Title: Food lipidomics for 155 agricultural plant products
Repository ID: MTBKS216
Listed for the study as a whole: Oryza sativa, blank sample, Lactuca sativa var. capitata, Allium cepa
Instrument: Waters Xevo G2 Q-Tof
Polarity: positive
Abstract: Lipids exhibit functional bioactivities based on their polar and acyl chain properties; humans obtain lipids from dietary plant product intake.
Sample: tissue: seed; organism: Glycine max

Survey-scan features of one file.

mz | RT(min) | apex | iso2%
239.127 | 4.04 | 5.7e2 | -
673.468 | 4.08 | 1.2e3 | -
666.559 | 4.11 | 3.6e3 | -
600.507 | 4.11 | 2.9e3 | -
123.080 | 4.11 | 1.4e3 | -
645.451 | 4.11 | 1.2e3 | -
781.633 | 4.11 | 6.6e2 | -
910.709 | 4.11 | 5.4e2 | -
664.549 | 4.14 | 3.3e3 | -
611.528 | 4.14 | 3.1e3 | -
679.566 | 4.14 | 1.6e3 | -
770.576 | 4.14 | 1.3e3 | -
188.958 | 4.14 | 1.2e3 | -
155.108 | 4.14 | 9.6e2 | -
1004.689 | 4.14 | 7.8e2 | -
722.567 | 4.14 | 6.9e2 | -
313.272 | 4.14 | 6.5e2 | -
141.092 | 4.18 | 5.9e2 | -
637.537 | 4.21 | 3.7e3 | 25
575.504 | 4.21 | 3.6e3 | -
640.544 | 4.21 | 3.3e3 | -
1007.714 | 4.21 | 1.6e3 | -
630.553 | 4.21 | 6.2e2 | -
215.126 | 4.21 | 5.9e2 | -
427.381 | 4.25 | 2.1e3 | -
781.549 | 4.25 | 1.7e3 | -
353.267 | 4.25 | 1.6e3 | -
938.723 | 4.25 | 1.3e3 | -
965.692 | 4.25 | 9.3e2 | -
213.111 | 4.25 | 8.1e2 | -
601.516 | 4.28 | 2.2e3 | -
941.710 | 4.28 | 1.8e3 | -
934.734 | 4.28 | 1.2e3 | -
1002.750 | 4.28 | 1.1e3 | -
746.568 | 4.28 | 7.8e2 | -
255.160 | 4.28 | 6.4e2 | -
747.564 | 4.28 | 6.2e2 | -
645.491 | 4.31 | 2.7e3 | -
659.517 | 4.31 | 1.9e3 | -
211.134 | 4.31 | 1.1e3 | -
